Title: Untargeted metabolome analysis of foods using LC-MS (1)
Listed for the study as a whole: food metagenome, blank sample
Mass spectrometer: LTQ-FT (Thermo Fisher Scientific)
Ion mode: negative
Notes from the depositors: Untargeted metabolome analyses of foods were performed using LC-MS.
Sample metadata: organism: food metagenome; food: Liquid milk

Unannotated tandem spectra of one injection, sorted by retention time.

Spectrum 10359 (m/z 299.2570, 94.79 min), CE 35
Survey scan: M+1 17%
211.2122=4
225.2074=3
253.3062=44
262.0352=4
263.0458=5
263.9886=3
280.3291=3
281.2510=100
283.2722=5

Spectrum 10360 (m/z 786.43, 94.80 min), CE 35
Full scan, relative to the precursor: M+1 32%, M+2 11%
441.1810=6
454.3203=37
455.2582=56
456.2432=100
479.7561=6
521.4173=5
631.8869=5
670.2592=4
742.1880=4
743.0436=10
748.4945=14
749.4883=7
750.6346=20
765.8906=5

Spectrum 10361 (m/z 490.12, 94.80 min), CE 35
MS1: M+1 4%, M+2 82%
334.1255=3
401.2735=3
425.9101=3
445.2881=4
452.3068=16
453.6574=8
454.2747=100
471.5468=7
472.4169=18
473.2644=4
474.3757=3

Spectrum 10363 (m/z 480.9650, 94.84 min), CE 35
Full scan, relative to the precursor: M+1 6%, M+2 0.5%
169.0104=26
219.0628=19
231.0296=5
255.2934=5
281.0666=100
282.0942=5
331.0180=53
332.0159=4
423.2922=4
436.3181=6
437.3434=10
444.1738=4
462.3426=6
463.4046=15

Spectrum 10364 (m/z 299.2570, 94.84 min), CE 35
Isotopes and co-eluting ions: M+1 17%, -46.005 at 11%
141.1331=3
155.0377=3
225.1777=3
227.2113=5
253.2901=41
254.1900=4
255.2914=15
261.9317=9
263.0044=7
263.8325=5
266.9001=2
281.3264=100
282.2066=5
283.1123=5

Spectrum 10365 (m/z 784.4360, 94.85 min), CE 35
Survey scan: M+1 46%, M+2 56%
439.2401=3
454.2700=100
738.1759=2
748.4900=21
749.3135=3
766.5358=3

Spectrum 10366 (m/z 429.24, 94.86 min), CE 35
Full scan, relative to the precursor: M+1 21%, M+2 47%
195.1246=12
263.2890=24
267.1700=21
325.0709=12
339.4140=79
341.3529=50
345.3084=13
371.0713=18
383.4019=23
393.0877=13
401.0992=16
410.3186=13
411.1658=100
412.0970=24

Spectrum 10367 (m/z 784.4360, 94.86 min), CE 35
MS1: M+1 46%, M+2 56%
325.3058=5
454.2822=30
455.3414=31
456.3622=100
458.2424=9
517.4451=2
647.1790=4
748.4218=11
749.9066=12
750.7328=15
767.8389=7

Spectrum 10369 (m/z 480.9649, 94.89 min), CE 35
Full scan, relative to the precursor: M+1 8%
168.9878=42
212.8961=3
219.0671=36
230.9716=8
281.0874=100
282.2825=6
303.0907=4
331.0880=81
332.1848=4
381.1585=3
407.4724=6
449.4169=5
462.5550=14
463.5561=15

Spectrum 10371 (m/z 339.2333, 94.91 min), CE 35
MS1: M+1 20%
170.1082=2
182.9948=63
183.9881=9
196.9643=6
239.1032=3
245.1470=4
269.2001=2
271.3362=16
275.3211=4
293.0496=3
295.2031=4
321.2542=100
323.3071=16

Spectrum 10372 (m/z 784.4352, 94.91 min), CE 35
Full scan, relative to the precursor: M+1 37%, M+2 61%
360.9656=2
454.1287=100
454.7794=2
608.8624=3
747.9992=4
748.6358=25
749.3162=3

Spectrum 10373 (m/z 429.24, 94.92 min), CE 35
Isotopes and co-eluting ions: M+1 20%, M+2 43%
297.3344=13
317.1307=9
325.1295=8
333.2052=6
339.3494=46
341.3191=58
353.1983=6
367.1809=11
371.3161=15
383.1705=16
385.3393=5
392.3813=7
401.9221=6
411.2315=100

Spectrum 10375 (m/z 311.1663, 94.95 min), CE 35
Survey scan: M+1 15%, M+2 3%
169.0879=8
170.0711=5
183.0189=100
183.9507=17
197.0336=9
198.1023=5
225.1576=3
247.1638=6
249.1989=7
253.2559=5
267.2860=11
293.3060=39

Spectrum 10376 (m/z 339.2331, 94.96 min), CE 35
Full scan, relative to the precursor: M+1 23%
169.8551=3
183.0667=57
184.0304=11
198.2188=3
226.0780=3
239.1710=5
240.1593=5
267.1823=7
271.3059=16
294.9757=7
311.2768=7
321.2793=100
322.1364=5
323.3881=12

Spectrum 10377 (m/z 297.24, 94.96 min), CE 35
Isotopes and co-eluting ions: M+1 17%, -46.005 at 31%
182.9405=100
183.9866=24
185.0034=5
195.1546=6
197.0438=9
198.0775=12
233.2247=5
234.1843=5
235.0349=6
251.1910=7
260.0532=7
261.8752=27
279.2236=96
281.2232=5

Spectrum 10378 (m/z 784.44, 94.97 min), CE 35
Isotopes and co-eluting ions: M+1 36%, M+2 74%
374.0161=3
439.3422=5
454.2549=100
490.1990=2
663.1717=5
715.6270=2
740.5698=4
748.3953=44
749.0042=14
767.4548=3

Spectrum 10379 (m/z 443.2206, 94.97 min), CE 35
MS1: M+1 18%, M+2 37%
259.0741=16
277.1839=16
305.2543=23
317.0118=39
337.0723=22
339.3775=20
353.1830=39
388.3480=25
389.3159=71
399.2119=74
407.1601=32
415.4332=25
424.3150=30
425.2529=100

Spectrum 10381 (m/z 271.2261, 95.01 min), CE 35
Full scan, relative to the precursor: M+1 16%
99.0331=3
157.1156=9
166.9488=8
175.0383=3
177.1944=3
187.0811=7
211.2042=10
213.0181=15
227.0308=15
229.1972=3
234.9362=5
243.1301=3
253.2187=100
255.1544=27

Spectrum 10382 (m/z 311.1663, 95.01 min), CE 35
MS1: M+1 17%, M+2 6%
169.0521=4
170.0108=4
182.9680=100
183.9980=18
197.0498=8
198.0050=5
199.2299=2
211.1887=2
239.1169=5
247.2013=6
249.1659=9
267.2796=11
293.2328=39

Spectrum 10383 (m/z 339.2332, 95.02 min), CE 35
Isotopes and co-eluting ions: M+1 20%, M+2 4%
170.1265=6
182.9313=66
184.0833=9
197.0332=6
225.0109=3
245.2763=3
271.3370=14
281.2957=3
295.1567=9
303.2669=3
311.1471=4
321.2537=100
322.3958=5
323.3099=16

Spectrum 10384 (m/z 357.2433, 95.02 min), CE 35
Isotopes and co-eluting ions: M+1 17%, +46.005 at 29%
172.9870=2
199.1298=3
215.1219=3
257.2054=7
271.1562=5
273.1383=2
285.2307=7
297.2828=5
313.3378=4
314.3315=2
315.3299=3
321.0004=2
339.2937=100
341.4015=17

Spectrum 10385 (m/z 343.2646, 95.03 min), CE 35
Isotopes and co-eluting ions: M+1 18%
281.2764=4
298.9564=7
307.0935=3
311.2607=11
324.3069=3
325.3221=100
327.3683=11

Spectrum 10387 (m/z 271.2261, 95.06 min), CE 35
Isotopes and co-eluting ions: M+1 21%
192.9407=5
200.7604=3
203.1286=11
209.1526=13
211.0986=13
213.1629=8
227.1513=41
229.0453=7
235.0802=6
243.0885=6
253.1402=100
255.0372=28
256.1241=3
257.0948=8

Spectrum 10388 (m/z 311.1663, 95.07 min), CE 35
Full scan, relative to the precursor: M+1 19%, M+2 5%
169.0859=11
183.0530=100
183.9333=24
197.1125=12
198.0052=8
212.1235=4
225.0917=4
239.0341=2
247.1992=5
267.2762=7
293.3043=45

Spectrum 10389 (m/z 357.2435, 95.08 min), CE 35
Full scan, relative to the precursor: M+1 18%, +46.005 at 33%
185.1383=3
199.1022=4
215.1354=4
229.1831=4
243.2112=3
257.2093=5
271.1888=7
299.3226=7
311.2083=2
313.3425=4
315.1972=3
323.3536=5
339.2421=100
341.2990=21

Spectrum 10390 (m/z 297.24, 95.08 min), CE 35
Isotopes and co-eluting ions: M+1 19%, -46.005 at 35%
182.9664=66
183.9421=11
197.0518=6
198.1669=4
225.2317=6
239.3041=2
240.1950=3
253.2968=100
261.7455=17
279.3073=57
281.1374=2

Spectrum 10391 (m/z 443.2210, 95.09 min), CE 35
213.2297=8
337.2509=19
353.3915=57
382.9614=8
387.4157=100
388.4014=26
389.3640=36
390.2671=8
399.2696=27
401.1949=8
406.2484=20
407.4964=18
408.3053=9
424.6617=17

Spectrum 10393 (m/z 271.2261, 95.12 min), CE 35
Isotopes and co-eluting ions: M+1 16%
174.9700=3
184.8851=3
199.0731=9
201.1099=3
217.0814=3
225.2815=40
227.2018=42
235.1673=18
239.2944=3
243.2478=5
244.0396=3
253.0272=100
253.7327=7
255.1517=37

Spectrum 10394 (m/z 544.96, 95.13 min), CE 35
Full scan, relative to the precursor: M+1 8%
341.1585=5
353.1023=2
481.0787=100
498.5859=4
526.4011=6
527.2059=2

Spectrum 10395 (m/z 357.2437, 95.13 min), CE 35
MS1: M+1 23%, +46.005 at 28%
185.0329=3
187.0197=3
229.2007=3
257.1475=5
271.2571=3
273.1106=4
285.2895=5
297.2291=3
299.3332=6
315.3405=5
321.2388=3
323.3334=8
339.2781=100
341.3895=21

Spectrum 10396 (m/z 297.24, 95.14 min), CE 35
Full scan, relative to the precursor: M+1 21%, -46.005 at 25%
169.9939=4
183.0618=80
183.9871=16
197.0829=10
198.0930=3
199.0262=3
212.0820=4
225.2085=13
237.2383=7
253.2750=100
254.2403=6
255.0925=4
261.7655=15
279.3142=61

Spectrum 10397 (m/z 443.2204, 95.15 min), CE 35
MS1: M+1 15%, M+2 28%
275.3348=7
335.3550=6
353.2503=27
355.1777=10
368.9464=9
382.3614=8
387.4017=100
388.2649=11
389.2183=28
390.1638=9
398.7698=7
407.4378=13
424.4370=18
425.2377=33

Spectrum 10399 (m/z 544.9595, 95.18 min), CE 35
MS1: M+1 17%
426.9023=2
439.3738=2
480.0511=4
481.0846=100
486.1513=5
499.3867=3
500.3101=3
501.1271=3
509.2551=4
526.6870=6
527.5470=3
529.9016=2

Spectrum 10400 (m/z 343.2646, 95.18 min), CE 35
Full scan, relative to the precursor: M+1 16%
255.0771=3
258.7457=2
269.0736=3
283.1373=13
299.2131=6
311.3056=8
325.3166=100
327.1813=11

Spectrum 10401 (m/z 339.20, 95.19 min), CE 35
169.9772=3
183.0295=57
184.1155=5
196.9205=3
198.0557=4
225.0443=2
241.2371=3
245.2641=3
271.3339=18
285.1591=3
303.0986=2
311.2990=2
321.2502=100
322.1961=3

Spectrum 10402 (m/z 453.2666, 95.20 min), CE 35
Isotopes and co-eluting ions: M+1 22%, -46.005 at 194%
200.8849=9
407.4076=100
409.2796=5
417.2223=3
435.2923=12
439.2489=4

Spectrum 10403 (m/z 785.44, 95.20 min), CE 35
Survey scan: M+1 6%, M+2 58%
295.2747=3
454.2626=100
455.4247=57
570.2380=5
605.1768=4
611.6605=5
614.7403=5
695.5718=4
731.1646=3
748.4511=17
749.4822=34
766.9089=7

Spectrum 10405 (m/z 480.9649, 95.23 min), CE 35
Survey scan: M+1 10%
168.9256=42
218.9884=28
268.9032=6
281.0219=100
282.0620=5
324.2831=5
331.1050=61
408.4866=4
435.6729=4
437.2347=8
444.2404=8
462.5172=21
463.4224=26
465.5239=7

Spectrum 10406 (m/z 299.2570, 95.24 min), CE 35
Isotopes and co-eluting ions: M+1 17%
141.1168=5
261.9277=4
263.1383=9
263.9875=5
279.3256=4
281.2682=100
283.1070=4

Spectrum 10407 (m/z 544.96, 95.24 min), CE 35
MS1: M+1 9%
294.9979=8
340.2798=8
378.2039=6
446.9271=3
459.5475=3
471.2401=3
473.3587=4
481.0449=100
484.4373=3
499.2272=27
500.9821=12
508.2631=5
526.0359=5
527.4152=13

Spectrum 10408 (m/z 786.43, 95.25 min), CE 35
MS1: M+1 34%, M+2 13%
441.3807=4
454.2783=30
455.2518=17
456.2057=100
724.4785=2
748.4737=18
750.4050=33

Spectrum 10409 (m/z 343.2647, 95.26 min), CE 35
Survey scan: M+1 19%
258.0058=2
263.2328=2
269.2447=4
281.1732=2
293.3527=3
307.2452=3
311.3719=7
325.3133=100

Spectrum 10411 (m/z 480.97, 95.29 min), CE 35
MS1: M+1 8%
168.9552=50
219.0305=19
231.0028=9
268.9649=11
281.1017=100
331.1220=85
401.3830=9
405.4572=11
437.7860=14
445.1361=9
449.4836=19
462.5648=20
463.4906=12
466.1303=9

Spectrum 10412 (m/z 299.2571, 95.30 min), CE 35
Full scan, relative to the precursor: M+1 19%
141.0460=12
237.1864=3
254.2818=6
261.9526=4
281.2875=100
282.2941=4

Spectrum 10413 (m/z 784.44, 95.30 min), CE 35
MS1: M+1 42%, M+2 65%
342.1768=3
454.2253=100
695.8406=2
712.5340=3
738.0913=2
748.3950=15

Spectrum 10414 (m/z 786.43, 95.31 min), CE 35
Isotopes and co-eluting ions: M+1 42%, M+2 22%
272.1082=2
369.4505=3
454.2991=26
455.2649=23
456.1880=100
711.1957=4
748.6514=16
750.3174=24
750.9610=4
768.2368=4

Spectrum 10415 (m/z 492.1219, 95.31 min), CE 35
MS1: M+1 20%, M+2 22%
180.9901=2
295.3424=3
343.0903=3
447.8470=2
454.3434=41
455.3290=16
456.1924=100
457.3162=4
473.1815=3
474.3191=11
475.4219=5
477.4055=4

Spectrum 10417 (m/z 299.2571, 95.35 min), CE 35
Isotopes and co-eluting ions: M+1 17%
139.0739=2
141.1581=12
255.2692=5
281.2787=100
283.2411=3

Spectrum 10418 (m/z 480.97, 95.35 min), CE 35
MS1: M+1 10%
168.9230=32
219.0491=19
281.0934=100
331.0923=69
368.2104=10
406.4860=9
423.4965=10
433.9690=7
435.0455=11
436.3267=9
437.1783=14
445.2581=16
462.2262=20
463.3188=24

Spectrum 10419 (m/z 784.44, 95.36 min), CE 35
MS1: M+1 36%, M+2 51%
453.2234=4
454.2965=100
748.5131=18
766.4077=2

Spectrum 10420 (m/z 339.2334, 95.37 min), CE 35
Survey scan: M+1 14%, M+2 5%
127.0540=3
182.9733=59
183.9782=10
197.0680=5
210.9900=3
239.2902=3
245.1549=3
271.2102=13
295.1438=7
303.2457=3
311.3371=5
321.2892=100
322.2047=3
323.2563=12

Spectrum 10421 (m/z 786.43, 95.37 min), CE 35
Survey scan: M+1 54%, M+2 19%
454.2310=9
455.3768=25
456.2404=100
741.9866=4
748.6490=5
749.5051=3
750.5307=17

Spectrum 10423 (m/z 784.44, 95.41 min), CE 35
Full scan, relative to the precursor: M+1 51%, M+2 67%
454.2433=100
710.4949=2
748.3940=12

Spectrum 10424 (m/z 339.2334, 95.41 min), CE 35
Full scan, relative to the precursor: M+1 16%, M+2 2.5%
170.0077=5
183.0044=42
184.0516=8
197.0445=6
198.0544=2
225.9504=2
271.2615=18
275.3393=2
295.3107=4
311.2436=5
321.2299=100
321.9227=3
323.2128=9

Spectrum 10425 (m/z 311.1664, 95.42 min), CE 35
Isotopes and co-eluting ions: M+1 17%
169.0793=9
170.1133=4
182.9423=100
184.0156=8
197.0529=7
226.1277=5
239.1552=3
249.3002=9
253.1786=2
255.2045=3
267.2996=11
275.2895=3
283.1189=3
293.3027=36

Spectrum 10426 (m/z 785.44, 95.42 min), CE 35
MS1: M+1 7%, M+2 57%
355.2466=4
439.2232=12
440.6559=2
454.2365=100
455.3457=55
515.9340=2
696.3966=6
740.2543=2
748.4915=12
749.6180=16
766.7038=2
767.4621=6

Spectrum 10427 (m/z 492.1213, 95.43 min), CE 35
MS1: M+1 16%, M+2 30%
319.9535=3
408.0912=5
419.7868=3
429.3590=4
448.4424=4
454.2885=32
455.2930=17
456.3423=100
457.3991=5
461.1511=2
462.3526=3
473.7367=9
474.3590=3
475.4608=8

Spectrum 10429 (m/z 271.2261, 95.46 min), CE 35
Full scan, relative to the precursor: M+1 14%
130.0171=2
172.8711=5
175.1909=4
209.1282=17
211.1591=3
225.1539=44
227.1968=17
228.1275=4
235.1319=7
241.1395=3
253.0797=100
253.8809=2
255.1162=10

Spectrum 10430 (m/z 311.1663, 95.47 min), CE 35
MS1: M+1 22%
169.9849=10
183.0225=100
183.9696=27
197.0357=14
198.1163=7
225.2775=4
247.2361=6
267.2813=7
275.1837=2
293.3045=30

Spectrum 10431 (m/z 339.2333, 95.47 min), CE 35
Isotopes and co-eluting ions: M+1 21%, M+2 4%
169.8771=5
182.9982=55
183.8826=6
197.0548=5
197.8528=3
245.2637=3
271.2932=14
275.1859=3
295.0941=3
311.3690=8
321.3049=100
323.2582=7

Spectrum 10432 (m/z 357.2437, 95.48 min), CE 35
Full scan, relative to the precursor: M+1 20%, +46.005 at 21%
171.0859=3
172.8749=2
187.1274=2
215.1043=3
229.2152=2
243.2707=4
257.2141=3
263.2297=3
285.2111=4
297.2662=4
299.2295=7
323.3260=5
339.3156=100
341.2801=19

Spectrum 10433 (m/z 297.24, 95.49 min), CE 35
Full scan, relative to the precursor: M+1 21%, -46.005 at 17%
169.1735=11
183.0458=100
184.1074=28
197.0263=6
198.1170=9
199.1968=5
225.2657=7
239.0245=5
259.8972=3
261.8808=17
267.9124=4
269.1729=4
279.2325=96
280.9834=5

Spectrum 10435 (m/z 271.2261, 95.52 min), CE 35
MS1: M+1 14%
98.0759=5
128.9965=4
130.8304=4
143.0749=3
181.0451=8
200.8958=8
208.9347=15
211.1674=7
225.2826=33
226.8439=18
234.9396=8
243.2205=6
253.1518=100
254.9826=32

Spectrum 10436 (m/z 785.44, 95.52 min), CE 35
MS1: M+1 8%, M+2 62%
439.2823=2
454.2147=100
455.2324=42
584.9285=2
739.3994=3
748.5768=5
749.6105=12
757.7143=2

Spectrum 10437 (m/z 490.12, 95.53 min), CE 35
200.8489=2
443.3053=3
444.2973=3
454.1911=100
455.2820=2
471.8377=6
473.3723=4

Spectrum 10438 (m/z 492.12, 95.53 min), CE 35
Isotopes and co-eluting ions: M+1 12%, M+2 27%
433.1652=4
449.2002=4
454.1559=73
455.3557=33
456.3356=100
457.1789=3
473.3109=4
474.1251=8
475.5208=12

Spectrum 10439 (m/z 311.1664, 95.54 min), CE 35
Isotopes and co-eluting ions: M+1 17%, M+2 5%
118.9778=3
169.1285=5
170.0787=7
183.0239=100
184.0238=21
197.0358=21
198.0364=5
212.0660=4
225.0719=4
239.2284=4
249.2012=10
267.2770=8
268.1953=3
293.3143=32

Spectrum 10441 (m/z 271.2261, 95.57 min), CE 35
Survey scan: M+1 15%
193.0832=6
198.7853=6
204.9912=7
214.8267=6
225.2669=98
227.1841=52
227.9864=13
228.9775=17
235.1814=46
241.1659=5
243.2673=6
251.2058=18
253.2315=100
254.9603=14

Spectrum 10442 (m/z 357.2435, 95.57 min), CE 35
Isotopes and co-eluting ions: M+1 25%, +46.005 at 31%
171.1482=2
201.2003=4
241.1506=3
243.1725=3
263.2726=3
271.2358=3
273.2555=2
285.2690=4
299.1407=4
323.2990=5
339.3485=100
341.2155=22

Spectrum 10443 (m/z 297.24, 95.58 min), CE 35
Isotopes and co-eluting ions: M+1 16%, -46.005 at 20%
183.0132=57
183.9284=17
197.0637=7
198.0806=3
233.2323=3
239.2954=2
240.1297=3
253.3057=100
261.8046=4
279.1907=49
281.2219=2

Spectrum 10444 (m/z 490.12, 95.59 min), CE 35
341.0799=3
399.3220=4
454.2755=100
455.3372=3
471.1812=4
471.8475=4
472.6631=2
475.5117=3

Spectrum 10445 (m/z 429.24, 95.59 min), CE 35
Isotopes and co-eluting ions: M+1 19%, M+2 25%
205.2478=31
264.9827=26
281.1526=42
313.1288=24
321.2565=39
323.0743=40
337.2684=24
339.3921=70
343.2635=40
356.8622=53
371.4086=25
383.1933=25
393.4021=28
411.1595=100

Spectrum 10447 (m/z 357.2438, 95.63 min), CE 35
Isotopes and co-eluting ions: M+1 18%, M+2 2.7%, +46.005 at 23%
171.0371=2
186.9523=4
201.0379=5
229.1659=6
243.2897=3
263.3212=2
271.1826=5
283.2644=3
285.2655=3
311.0443=3
315.3366=2
323.3473=4
339.3680=100
341.2656=29

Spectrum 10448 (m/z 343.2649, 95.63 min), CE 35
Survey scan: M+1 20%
269.0723=2
298.8887=3
311.2357=8
313.2783=4
325.3152=100
327.3096=7

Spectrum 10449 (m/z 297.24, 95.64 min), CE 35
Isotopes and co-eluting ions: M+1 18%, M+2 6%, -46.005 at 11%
182.9581=70
183.9071=9
197.0943=3
225.2194=9
251.1975=4
253.2242=100
261.9229=7
279.2654=54

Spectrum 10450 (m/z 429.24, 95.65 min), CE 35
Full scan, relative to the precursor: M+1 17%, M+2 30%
179.0203=17
339.2945=100
341.1038=67
343.3784=18
348.9059=14
357.2675=43
367.4048=17
369.3319=24
383.2662=46
385.3838=65
392.3220=19
393.4424=54
411.2724=81
413.4015=18

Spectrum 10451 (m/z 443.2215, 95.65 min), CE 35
134.8632=12
277.1876=7
303.2888=12
311.1391=10
337.3684=15
353.3141=100
355.3677=16
387.3674=92
389.3018=66
397.1927=8
399.3269=32
406.2932=8
425.1129=76
425.8553=10

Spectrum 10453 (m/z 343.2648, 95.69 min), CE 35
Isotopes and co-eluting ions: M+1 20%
257.1283=2
280.7903=3
298.9821=3
311.3891=10
313.7740=2
325.3257=100

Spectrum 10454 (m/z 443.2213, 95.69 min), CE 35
213.0834=9
293.0717=10
327.1667=12
337.3550=9
339.4140=12
353.4381=30
363.3067=9
381.1591=13
387.3643=100
388.3265=9
389.3631=22
399.3722=23
407.4713=13
425.3994=36

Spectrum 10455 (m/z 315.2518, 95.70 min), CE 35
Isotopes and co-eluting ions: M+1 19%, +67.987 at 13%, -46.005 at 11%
227.0237=2
253.2903=43
255.1071=8
269.1239=8
279.2595=2
297.2344=100
298.0179=2
315.2538=2

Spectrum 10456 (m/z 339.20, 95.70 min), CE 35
128.9039=2
170.0084=4
182.9684=47
184.0804=6
196.8924=2
197.9830=5
245.2991=3
271.1165=15
276.8955=3
295.3010=9
311.2673=4
321.2116=100
323.2935=11

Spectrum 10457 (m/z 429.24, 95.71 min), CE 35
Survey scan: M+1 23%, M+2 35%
257.8891=13
313.9411=33
339.1544=100
341.4178=53
357.3059=29
381.3496=22
383.2408=30
385.1418=26
393.1789=38
394.1870=12
409.2279=12
410.1949=17
411.2908=48
414.1063=27

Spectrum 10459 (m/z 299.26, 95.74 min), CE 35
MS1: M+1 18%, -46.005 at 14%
141.1569=4
155.0982=3
199.1224=3
237.2254=3
239.0601=3
255.2361=16
263.2881=10
263.9900=3
281.1700=100
283.1404=8

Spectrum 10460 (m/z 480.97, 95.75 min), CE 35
168.9216=59
228.9240=22
281.0094=100
331.0056=67
339.1091=11
412.0990=31
423.7379=28
434.7333=45
437.2564=20
442.1063=22
445.2726=21
449.1526=70
462.0959=47
463.3592=89

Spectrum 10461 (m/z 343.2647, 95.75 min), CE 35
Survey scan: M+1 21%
281.2475=2
299.0816=3
311.3067=7
325.3365=100
327.0993=7

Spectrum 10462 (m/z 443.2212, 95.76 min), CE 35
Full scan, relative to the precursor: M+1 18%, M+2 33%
168.9968=10
193.1064=7
272.2199=9
325.3044=8
337.1661=15
341.2436=8
353.2690=25
383.2966=9
387.3474=100
388.3378=27
399.2729=13
407.3299=24
424.6584=34
425.4088=34

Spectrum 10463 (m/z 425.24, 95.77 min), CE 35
179.0422=6
211.1362=5
331.1627=6
335.2864=4
340.1875=8
363.4282=38
371.1701=13
379.1686=12
381.3280=12
389.3787=31
397.3617=4
405.3268=7
407.2841=100
409.4521=7

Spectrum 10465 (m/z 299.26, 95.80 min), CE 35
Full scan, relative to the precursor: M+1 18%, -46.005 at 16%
153.1410=2
155.1842=10
185.1268=7
199.1981=6
225.1811=4
227.1093=2
237.2962=3
253.3115=83
261.9544=3
263.1793=8
263.9855=8
281.2357=100
282.1052=2
282.9009=5

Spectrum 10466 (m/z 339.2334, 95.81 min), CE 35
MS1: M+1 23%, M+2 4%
169.9688=7
182.9462=57
184.0098=7
197.0116=4
197.9641=4
239.0692=2
255.2904=3
271.2802=12
295.2715=10
303.1672=4
311.2898=6
321.2864=100
323.2390=9

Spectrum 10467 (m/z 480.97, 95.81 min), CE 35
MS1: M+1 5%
169.0316=32
281.0486=100
331.0718=47
332.2602=16
401.3904=21
413.3295=15
423.2332=21
437.4926=26
445.2495=20
449.3485=30
450.3872=21
462.1520=31
463.3740=94
465.1970=34

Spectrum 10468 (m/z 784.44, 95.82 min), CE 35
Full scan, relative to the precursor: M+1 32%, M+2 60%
299.0294=4
439.4615=2
453.7458=7
454.3516=100
596.4681=4
748.4847=17
766.3926=8
767.0336=3
